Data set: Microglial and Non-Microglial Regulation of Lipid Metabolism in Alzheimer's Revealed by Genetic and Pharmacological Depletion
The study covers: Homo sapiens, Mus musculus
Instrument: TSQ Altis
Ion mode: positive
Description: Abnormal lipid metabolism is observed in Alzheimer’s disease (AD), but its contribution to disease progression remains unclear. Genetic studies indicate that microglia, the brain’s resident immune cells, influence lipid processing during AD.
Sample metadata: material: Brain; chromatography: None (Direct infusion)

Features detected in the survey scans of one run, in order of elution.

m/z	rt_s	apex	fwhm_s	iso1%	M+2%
880.9	59	2.6e5	248	-	-
998.6	59	2.4e5	275	-	-
576.0	59	2.3e5	5	-	-
911.8	60	2.9e5	244	-	-
976.9	60	2.9e5	250	-	-
558.5	60	2.8e5	15	-	-
989.6	60	2.8e5	318	-	-
560.4	60	2.8e5	15	-	-
996.6	60	2.7e5	251	-	-
994.6	60	2.7e5	268	-	-
992.8	60	2.5e5	248	-	-
544.3	60	2.5e5	14	-	-
628.2	60	2.4e5	244	-	-
901.1	60	2.3e5	249	-	-
981.9	60	2.9e5	269	-	-
922.1	60	2.9e5	248	-	-
667.8	60	2.5e5	250	-	-
921.1	60	2.4e5	244	-	-
613.7	301	2.9e5	250	-	-
903.0	301	2.8e5	254	-	-
915.9	301	2.7e5	250	-	-
701.9	302	2.7e5	245	-	-
891.2	302	2.5e5	258	-	-
657.0	302	2.5e5	245	-	-
900.1	302	1.8e5	6	-	-
620.5	303	2.8e5	259	-	-
875.8	303	2.8e5	4	-	-
627.2	303	2.8e5	245	-	-
955.0	303	2.3e5	248	-	-
731.8	303	2.6e5	3	-	-
895.0	303	2.4e5	247	-	-
957.6	303	2.1e5	246	-	-
626.2	304	2.9e5	18	-	-
871.1	304	2.7e5	16	-	-
977.4	304	2.4e5	6	-	-
634.5	304	2.3e5	6	-	-
918.9	304	2.2e5	5	-	-
704.0	305	2.8e5	253	-	-
925.3	305	2.8e5	4	-	-
716.5	305	2.6e5	23	-	-
887.3	305	2.5e5	18	-	-
928.5	305	2.3e5	267	-	-
985.0	305	2.1e5	3	-	-
709.1	307	2.8e5	250	-	-
893.3	307	2.3e5	3	-	-
982.5	307	2.2e5	9	-	-
709.8	307	2.8e5	3	-	-
857.9	307	2.1e5	14	-	-
957.4	307	2.0e5	5	-	-
968.1	307	1.9e5	8	-	-
665.3	308	2.7e5	19	-	-
869.1	308	2.3e5	15	-	-
645.6	309	2.9e5	7	-	-
904.6	309	2.9e5	22	-	-
919.4	309	2.6e5	9	-	-
980.7	309	2.1e5	17	-	-
994.3	309	1.9e5	8	-	-
644.2	310	2.5e5	259	-	-
658.8	310	2.3e5	3	-	-
927.2	310	2.3e5	9	-	-
923.8	310	2.1e5	3	-	-
977.1	310	1.9e5	6	-	-
970.9	311	2.3e5	42	-	-
893.0	311	2.1e5	10	-	-
890.8	311	2.3e5	6	-	-
623.8	311	2.3e5	8	-	-
678.6	311	1.7e5	9	-	-
634.2	312	2.8e5	12	-	-
897.0	312	2.5e5	4	-	-
611.0	312	2.5e5	7	-	-
889.4	312	2.2e5	6	-	-
601.7	313	2.5e5	4	-	-
990.8	313	2.5e5	10	-	-
937.9	313	2.1e5	16	-	-
657.9	314	2.6e5	22	-	-
661.2	314	2.6e5	258	-	-
744.0	314	2.1e5	6	-	-
628.8	314	2.0e5	6	-	-
956.9	315	2.9e5	11	-	-
999.1	315	2.3e5	7	-	-
895.8	315	2.2e5	11	-	-
901.1	315	2.2e5	7	-	-
962.9	315	2.8e5	259	-	-
988.8	315	2.6e5	7	-	-
960.7	315	2.5e5	13	-	-
902.9	316	2.3e5	27	-	-
619.9	317	2.7e5	11	-	-
872.0	317	2.5e5	7	-	-
630.7	317	2.2e5	11	-	-
944.1	317	2.0e5	4	-	-
650.6	318	2.5e5	5	-	-
987.0	318	2.3e5	18	-	-
671.8	319	2.8e5	18	-	-
846.9	319	2.5e5	10	-	-
720.9	319	2.4e5	11	-	-
991.7	319	2.0e5	9	-	-
917.9	319	1.2e5	6	-	-
644.7	319	2.7e5	7	-	-
660.9	319	2.7e5	14	-	-
908.2	319	2.2e5	6	-	-
673.6	319	2.2e5	23	-	-
974.9	319	1.9e5	10	-	-
894.7	320	2.7e5	14	-	-
915.0	320	2.6e5	22	-	-
953.1	320	2.5e5	5	-	-
773.8	320	2.1e5	8	-	-
703.9	320	2.0e5	6	-	-
989.1	320	1.9e5	9	-	-
988.4	320	1.8e5	6	-	-
955.2	321	2.8e5	8	-	-
656.6	321	2.6e5	11	-	-
878.1	321	2.5e5	18	-	-
998.2	321	2.1e5	266	-	-
995.1	321	2.0e5	5	-	-
958.0	321	1.7e5	6	-	-
859.1	322	2.4e5	7	-	-
973.1	322	2.1e5	17	-	-
992.9	322	1.5e5	8	-	-
894.0	323	2.7e5	6	-	-
885.3	323	2.6e5	7	-	-
923.6	323	2.6e5	10	-	-
869.8	323	2.4e5	15	-	-
654.0	323	2.4e5	10	-	-
864.0	323	2.2e5	9	-	-
614.0	324	2.9e5	25	-	-
620.7	324	2.8e5	4	-	-
982.7	324	2.7e5	10	-	-
621.8	324	2.6e5	18	-	-
664.1	324	2.5e5	14	-	-
977.3	324	2.3e5	12	-	-
961.0	324	1.7e5	10	-	-
924.0	325	2.2e5	11	-	-
995.6	325	2.2e5	24	-	-
919.1	325	2.1e5	12	-	-
959.1	325	2.1e5	16	-	-
975.9	325	2.0e5	17	-	-
961.8	326	2.8e5	13	71	-
943.2	326	2.3e5	12	-	-
964.2	326	2.1e5	18	-	-
886.3	327	2.1e5	7	-	-
988.7	327	2.0e5	5	-	-
904.9	327	1.7e5	4	-	-
923.2	327	2.4e5	13	-	-
952.4	328	2.9e5	41	-	-
703.6	328	2.7e5	7	-	-
902.1	328	2.7e5	16	-	-
689.9	328	2.6e5	23	-	-
972.6	328	2.4e5	27	-	-
997.6	328	2.1e5	26	-	-
625.5	329	2.8e5	6	-	-
917.6	329	2.5e5	42	-	-
984.9	329	2.3e5	14	-	-
920.6	330	2.9e5	13	-	-
626.5	330	2.5e5	6	-	-
942.0	330	2.5e5	22	-	-
916.8	330	2.4e5	7	-	-
888.9	330	2.1e5	13	-	-
862.1	331	2.9e5	6	-	-
957.1	331	2.2e5	15	-	-
964.9	331	2.0e5	23	-	-
634.6	331	2.7e5	18	-	-
644.4	331	2.7e5	12	-	-
912.1	331	2.7e5	8	-	-
987.5	331	2.6e5	17	-	-
903.8	331	2.6e5	9	-	-
905.5	332	2.6e5	26	-	-
983.8	332	2.2e5	8	-	-
969.2	332	2.2e5	23	-	-
711.9	333	2.9e5	11	-	-
901.6	333	2.7e5	6	-	-
891.2	333	2.5e5	24	-	-
960.4	333	2.5e5	29	-	-
936.8	333	2.4e5	24	-	-
914.9	333	2.3e5	6	-	-
684.1	333	2.2e5	5	-	-
948.2	333	2.2e5	11	-	-
605.7	334	2.9e5	7	-	-
986.7	334	2.8e5	15	-	-
650.7	334	2.7e5	7	-	-
857.2	334	2.6e5	7	-	-
956.5	334	2.4e5	22	-	-
626.2	335	2.9e5	6	-	-
916.8	335	2.3e5	5	-	-
954.9	335	2.2e5	28	-	-
940.4	335	2.6e5	11	-	-
659.3	335	2.6e5	4	-	-
917.2	335	2.6e5	20	-	-
905.0	335	2.3e5	6	-	-
612.8	335	2.2e5	10	-	-
963.8	335	1.8e5	10	-	-
632.7	336	2.7e5	18	-	-
997.0	336	2.7e5	34	64	-
873.3	336	2.6e5	30	-	-
927.6	336	2.5e5	55	-	-
972.0	336	2.2e5	8	-	-
705.8	337	2.9e5	8	-	-
989.0	337	2.7e5	7	-	-
924.9	337	2.4e5	28	-	-
664.0	337	2.4e5	20	-	-
935.9	337	2.3e5	6	-	-
